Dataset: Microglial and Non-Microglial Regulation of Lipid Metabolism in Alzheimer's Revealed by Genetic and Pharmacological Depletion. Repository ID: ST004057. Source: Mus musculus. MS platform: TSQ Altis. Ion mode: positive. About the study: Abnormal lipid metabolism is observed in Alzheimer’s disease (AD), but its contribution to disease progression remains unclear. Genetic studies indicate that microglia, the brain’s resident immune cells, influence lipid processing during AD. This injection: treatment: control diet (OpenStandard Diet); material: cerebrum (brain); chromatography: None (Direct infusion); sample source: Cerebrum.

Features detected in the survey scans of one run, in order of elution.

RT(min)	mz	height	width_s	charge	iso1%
1.23	918.6	2.5e5	11	-	-
1.23	894.7	2.4e5	59	-	-
1.23	965.2	2.3e5	10	-	-
1.23	960.9	2.2e5	45	-	-
1.23	909.5	2.1e5	9	-	-
1.23	873.1	2.1e5	7	1	84
1.23	991.9	2.1e5	12	-	-
1.23	891.9	2.1e5	14	-	-
1.23	963.2	1.9e5	9	-	-
1.23	924.0	1.9e5	5	-	-
1.23	612.4	1.9e5	26	-	-
1.23	651.1	1.8e5	6	-	-
1.23	943.3	1.6e5	6	-	-
1.23	618.4	1.4e5	26	-	-
1.23	643.8	1.3e5	6	-	-
1.23	622.8	1.1e5	8	-	-
1.24	745.6	4.4e5	20	-	-
1.24	877.7	2.7e5	8	-	-
1.24	942.7	2.7e5	36	1	88
1.24	927.5	2.3e5	38	-	-
1.24	926.6	2.3e5	7	-	-
1.24	881.6	2.3e5	43	-	-
1.24	712.9	2.3e5	7	-	-
1.24	979.2	2.3e5	8	-	-
1.24	977.7	2.2e5	8	1	96
1.24	934.4	2.2e5	11	-	-
1.24	930.5	2.2e5	39	-	-
1.24	950.3	2.1e5	9	-	-
1.24	984.2	2.1e5	27	-	-
1.24	951.2	2.1e5	13	-	-
1.24	686.7	2.0e5	44	-	-
1.24	988.3	2.0e5	6	1	99
1.24	898.9	2.0e5	6	-	-
1.24	658.9	2.0e5	10	-	-
1.24	947.3	1.8e5	10	-	-
1.24	638.4	1.6e5	52	-	-
1.24	644.9	1.2e5	6	-	-
1.26	750.6	8.6e5	9	-	-
1.26	717.6	3.8e5	54	-	-
1.26	862.6	3.3e5	27	-	-
1.26	912.9	2.6e5	8	-	-
1.26	941.8	2.6e5	7	-	-
1.26	629.1	2.6e5	9	-	-
1.26	946.8	2.5e5	37	-	-
1.26	922.0	2.4e5	9	-	-
1.26	864.9	2.4e5	6	-	-
1.26	603.2	2.2e5	7	-	-
1.26	862.0	2.1e5	6	-	-
1.26	714.2	2.0e5	9	-	-
1.26	643.4	1.8e5	5	-	-
1.26	930.3	1.8e5	6	-	-
1.26	983.4	1.7e5	10	-	-
1.26	634.1	1.6e5	8	-	-
1.26	635.7	1.5e5	14	-	-
1.26	665.9	1.2e5	7	-	-
1.26	995.1	1.2e5	3	-	-
1.27	854.6	7.6e5	75	-	-
1.27	828.7	5.7e5	3	-	-
1.27	913.9	5.1e5	43	-	-
1.27	824.5	5.1e5	15	-	-
1.27	844.5	5.1e5	7	-	-
1.27	902.5	3.1e5	14	-	-
1.27	970.6	2.7e5	22	1	80
1.27	633.6	2.7e5	10	-	-
1.27	876.7	2.6e5	11	-	-
1.27	882.3	2.5e5	15	-	-
1.27	883.5	2.5e5	12	-	-
1.27	955.6	2.5e5	10	-	-
1.27	906.5	2.4e5	34	-	-
1.27	936.3	2.4e5	9	-	-
1.27	974.6	2.4e5	5	-	-
1.27	928.6	2.3e5	19	-	-
1.27	920.4	2.3e5	5	-	-
1.27	994.5	2.2e5	6	1	98
1.27	933.6	2.2e5	6	-	-
1.27	953.4	2.1e5	10	1	94
1.27	908.4	2.0e5	3	-	-
1.27	967.6	1.8e5	8	-	-
1.27	611.0	1.8e5	23	-	-
1.27	868.0	1.6e5	6	-	-
1.27	601.8	1.2e5	4	-	-
1.28	826.2	3.5e5	2	-	-
1.28	717.0	3.1e5	2	-	-
1.28	964.2	2.5e5	7	-	-
1.28	885.6	2.5e5	7	-	-
1.28	621.0	2.3e5	9	-	-
1.28	911.5	2.3e5	15	-	-
1.28	949.9	2.2e5	12	-	-
1.28	963.7	2.1e5	6	-	-
1.28	605.6	2.0e5	10	-	-
1.28	893.3	2.0e5	5	-	-
1.28	616.8	1.9e5	6	-	-
1.28	627.7	1.9e5	13	-	-
1.28	636.5	1.5e5	15	-	-
1.28	666.9	1.4e5	6	-	-
1.28	608.8	1.2e5	5	-	-
1.30	846.6	7.2e5	10	-	-
1.30	667.5	2.6e5	6	-	-
1.30	630.4	1.9e5	6	-	-
1.30	662.2	1.7e5	9	-	-
1.31	867.6	4.3e5	3	-	-
1.32	976.2	2.7e5	4	-	-
1.34	760.6	1.4e7	11	1	49
1.34	674.4	1.3e7	10	1	45
1.34	810.6	3.9e6	11	1	49
1.34	666.4	4.1e5	6	-	-
1.34	889.7	3.3e5	3	-	-
1.34	668.8	1.8e5	4	-	-
1.35	734.6	5.7e6	10	1	50
1.35	688.5	9.6e5	11	1	42
1.35	732.6	8.9e5	10	-	-
1.35	660.2	4.1e5	5	-	-
1.35	639.7	1.5e5	12	-	-
1.35	640.8	1.3e5	9	-	-
1.36	672.2	5.7e5	5	-	-
1.36	601.4	4.9e5	4	-	-
1.36	879.5	3.3e5	4	-	-
1.36	602.4	3.2e5	5	-	-
1.36	880.1	2.7e5	4	-	-
1.38	762.6	3.2e6	11	-	-
1.38	748.3	8.6e5	18	-	-
1.38	848.6	8.5e5	3	-	-
1.38	663.4	2.9e5	4	1	41
1.38	619.5	2.5e5	5	-	-
1.38	930.3	1.7e5	6	-	-
1.38	969.9	1.5e5	3	-	-
1.38	856.3	1.2e5	5	-	-
1.38	625.6	1.1e5	32	-	-
1.39	662.5	4.0e5	5	-	-
1.40	654.5	3.4e5	5	-	-
1.40	863.8	2.4e5	3	-	-
1.42	849.6	6.4e5	6	-	-
1.42	642.0	4.3e5	6	-	-
1.43	603.8	3.7e5	3	-	-
1.43	906.7	2.1e5	27	-	-
1.44	850.7	5.8e5	4	-	-
1.44	627.4	3.7e5	6	-	-
1.44	628.4	2.8e5	6	-	-
1.44	892.6	2.4e5	6	-	-
1.44	948.5	1.6e5	13	-	-
1.44	678.2	1.4e5	11	-	-
1.44	610.8	1.2e5	26	-	-
1.46	662.2	3.4e5	3	-	-
1.47	718.0	2.7e5	8	-	-
1.47	613.9	2.0e5	6	-	-
1.47	853.1	1.7e5	10	-	-
1.47	932.1	1.5e5	6	-	-
1.47	895.7	1.5e5	18	-	-
1.47	626.5	1.3e5	14	-	-
1.47	971.2	1.3e5	11	-	-
1.47	941.8	1.3e5	6	-	-
1.48	913.9	2.6e5	10	-	-
1.48	730.3	2.5e5	6	-	-
1.48	640.4	1.8e5	13	-	-
1.48	642.5	1.6e5	9	-	-
1.48	942.4	1.5e5	10	-	-
1.48	652.2	1.4e5	10	-	-
1.48	968.1	1.3e5	13	-	-
1.48	969.5	1.2e5	10	-	-
1.48	920.1	1.2e5	21	-	-
1.48	998.4	1.2e5	9	1	83
1.48	957.4	1.1e5	20	-	-
1.50	944.2	1.9e5	5	-	-
1.50	690.1	1.8e5	6	-	-
1.50	913.5	1.7e5	5	-	-
1.50	645.3	1.5e5	15	-	-
1.50	947.1	1.4e5	10	-	-
1.50	873.3	1.4e5	14	-	-
1.50	934.2	1.3e5	6	-	-
1.50	624.9	1.3e5	14	-	-
1.50	935.6	1.2e5	12	-	-
1.50	655.0	1.1e5	18	-	-
1.51	846.5	2.1e5	5	-	-
1.51	907.3	2.0e5	10	-	-
1.51	688.9	1.6e5	15	-	-
1.51	900.0	1.5e5	14	-	-
1.51	616.2	1.4e5	10	-	-
1.51	882.9	1.4e5	27	-	-
1.51	908.6	1.4e5	26	1	90
1.51	864.7	1.4e5	25	-	-
1.51	866.3	1.3e5	6	-	-
1.51	922.6	1.3e5	29	-	-
1.51	893.1	1.3e5	6	-	-
1.51	905.2	1.3e5	6	-	-
1.51	939.8	1.2e5	29	-	-
1.51	646.0	1.2e5	11	-	-
1.51	951.1	1.1e5	14	1	95
1.52	887.4	2.1e5	6	-	-
1.52	900.5	2.0e5	12	-	-
1.52	836.3	1.8e5	6	-	-
1.52	677.1	1.6e5	13	-	-
1.52	949.8	1.6e5	5	1	81
1.52	621.3	1.6e5	30	-	-
1.52	685.8	1.6e5	30	-	-
1.52	857.6	1.6e5	32	-	-
1.52	922.3	1.4e5	9	-	-
1.52	904.7	1.4e5	14	-	-
1.52	871.9	1.4e5	9	-	-
1.52	979.9	1.2e5	22	-	-
1.52	991.6	1.2e5	10	-	-
1.52	953.0	1.1e5	8	-	-
1.52	978.3	1.1e5	33	-	-
1.52	874.7	1.1e5	7	-	-
1.54	687.7	1.7e5	14	-	-
1.54	851.4	1.6e5	6	-	-
1.54	928.3	1.5e5	9	1	91
1.54	937.5	1.5e5	6	-	-
1.54	910.8	1.5e5	11	1	73
1.54	633.4	1.4e5	29	-	-
1.54	880.1	1.4e5	12	-	-
1.54	974.0	1.2e5	14	-	-
1.54	620.6	1.1e5	9	-	-
1.54	925.9	1.1e5	19	-	-
1.55	830.3	2.4e5	10	-	-
1.55	717.5	2.0e5	21	-	-
1.55	728.2	1.7e5	21	-	-
1.55	886.4	1.6e5	22	-	-
1.55	860.8	1.5e5	10	-	-
1.55	901.0	1.4e5	8	-	-
1.55	897.9	1.4e5	14	-	-
1.55	647.9	1.4e5	6	-	-
1.55	969.0	1.3e5	10	-	-
1.55	605.2	1.2e5	13	-	-
1.55	892.2	1.2e5	7	-	-
1.55	908.1	1.2e5	13	-	-
1.55	910.3	1.1e5	18	-	-
1.56	727.4	2.0e5	9	-	-
1.56	933.4	1.5e5	21	-	-
1.56	689.8	1.4e5	6	-	-
1.56	729.0	1.3e5	7	-	-
1.56	944.9	1.2e5	10	-	-
1.58	822.9	2.9e5	10	-	-
1.58	750.2	2.9e5	9	-	-
1.58	721.0	1.5e5	20	-	-
1.58	930.7	1.3e5	3	-	-
1.58	924.9	1.3e5	13	-	-
1.58	911.3	1.2e5	27	-	-
1.58	616.6	1.1e5	13	-	-
1.59	711.5	3.2e5	29	-	-
1.59	899.2	2.2e5	17	-	-
1.59	917.8	1.9e5	6	-	-
1.59	895.2	1.5e5	13	-	-
1.59	946.0	1.4e5	13	-	-
1.59	644.9	1.2e5	8	-	-
1.59	677.8	1.2e5	12	-	-
1.60	745.3	1.8e5	6	-	-
1.60	879.0	1.3e5	13	-	-
1.60	659.6	1.1e5	24	-	-
1.62	751.3	2.6e5	8	-	-
1.62	691.9	2.0e5	11	-	-
1.62	719.8	1.8e5	14	-	-
1.62	857.3	1.2e5	8	-	-
1.62	960.6	1.2e5	19	-	-
1.62	923.9	1.1e5	18	-	-
1.62	973.6	1.1e5	13	-	-
1.63	704.9	1.8e5	5	-	-
1.63	668.8	1.8e5	8	-	-
1.63	626.5	1.5e5	9	-	-
1.63	992.3	1.5e5	13	-	-
1.63	827.3	1.4e5	6	-	-
1.63	994.0	1.4e5	15	-	-
1.63	875.0	1.2e5	22	-	-
1.63	995.4	1.2e5	22	-	-
1.63	916.4	1.2e5	9	-	-
1.63	986.3	1.2e5	18	-	-
1.63	600.9	1.1e5	6	-	-
1.64	749.5	2.6e5	8	-	-
1.64	820.9	2.2e5	8	-	-
1.64	869.9	1.4e5	10	-	-
1.64	917.3	1.3e5	18	-	-
1.64	896.8	1.3e5	9	-	-
1.64	984.5	1.3e5	14	-	-
1.64	639.0	1.2e5	15	-	-
1.64	886.8	1.2e5	30	-	-
1.66	852.7	1.7e5	10	-	-
1.66	947.7	1.5e5	25	-	-
1.66	864.1	1.3e5	9	-	-
1.66	935.1	1.2e5	14	-	-
1.66	867.4	1.2e5	8	-	-
1.66	949.4	1.1e5	16	-	-
1.67	830.6	2.5e5	13	-	-
1.67	602.3	1.7e5	19	-	-
1.67	940.5	1.2e5	17	-	-
1.67	993.0	1.2e5	19	-	-
1.67	912.6	1.2e5	13	-	-
1.68	913.4	1.5e5	6	-	-
1.68	733.1	1.4e5	10	-	-
1.68	884.1	1.4e5	5	1	88
1.68	707.1	1.3e5	7	-	-
1.68	921.7	1.2e5	15	-	-
1.70	922.2	1.9e5	6	-	-
1.70	605.5	1.2e5	4	-	-
1.70	868.3	1.2e5	13	-	-
1.71	902.4	1.4e5	12	-	-
1.71	863.7	1.4e5	22	-	-
1.71	904.2	1.3e5	22	-	-
1.71	971.2	1.2e5	7	-	-
1.71	856.1	1.1e5	6	-	-
1.71	647.8	1.1e5	6	-	-
1.72	726.0	1.9e5	7	-	-
1.72	833.8	1.9e5	5	-	-
1.72	829.1	1.7e5	10	-	-
1.72	958.5	1.2e5	23	-	-
1.72	640.1	1.2e5	9	-	-
1.74	618.8	1.4e5	16	-	-
1.74	895.7	1.4e5	18	-	-
1.74	608.2	1.2e5	6	-	-
1.75	874.6	2.6e5	3	1	70
1.75	876.5	2.1e5	21	-	-
1.75	667.6	1.8e5	6	-	-
1.75	640.9	1.2e5	9	-	-
1.76	965.8	2.3e5	4	-	-
1.76	730.8	2.2e5	16	-	-
1.76	964.7	2.2e5	3	-	-
1.76	712.0	2.1e5	11	-	-
1.76	964.0	1.8e5	7	-	-
1.76	960.6	1.2e5	6	-	-
1.76	990.4	1.2e5	31	-	-
1.76	865.8	1.1e5	13	-	-
1.76	962.8	1.1e5	15	-	-
1.78	914.1	2.0e5	12	-	-
1.78	729.8	1.5e5	8	-	-
1.78	858.3	1.5e5	23	-	-
1.78	890.2	1.4e5	13	-	-
1.78	687.4	1.3e5	9	-	-
1.78	726.7	1.2e5	5	-	-
1.78	869.6	1.2e5	12	-	-
1.78	976.4	1.2e5	21	-	-
1.78	974.1	1.1e5	14	-	-
1.79	773.4	2.2e5	24	-	-
1.79	749.9	2.0e5	15	-	-
1.79	639.4	1.6e5	5	-	-
1.79	951.3	1.5e5	10	-	-
1.79	892.1	1.4e5	6	-	-
1.79	651.7	1.2e5	18	-	-
1.79	603.0	1.1e5	14	-	-
1.80	897.9	2.9e5	6	-	-
1.80	864.3	1.5e5	6	-	-
1.80	830.9	1.5e5	3	-	-
1.82	973.1	1.4e5	10	-	-
1.82	946.5	1.3e5	11	-	-
1.82	689.7	1.2e5	6	-	-
1.82	994.3	1.1e5	3	-	-
1.82	662.4	1.1e5	13	-	-
1.83	953.3	1.9e5	10	-	-
1.84	932.5	2.1e5	8	-	-
1.84	852.9	1.3e5	9	-	-
1.84	655.9	1.2e5	10	1	64
1.86	827.3	1.5e5	9	-	-
1.86	631.1	1.3e5	30	-	-
1.86	865.2	1.1e5	6	-	-
1.87	712.5	7.8e5	5	1	52
1.88	699.7	3.8e5	7	-	-
1.90	897.7	4.9e5	3	-	-
1.90	843.8	2.6e5	9	-	-
1.90	678.5	2.1e5	2	-	-
1.90	628.4	1.4e5	4	-	-
1.90	677.6	1.3e5	9	-	-
1.92	710.3	7.4e5	3	-	-
1.92	960.6	1.4e5	6	-	-
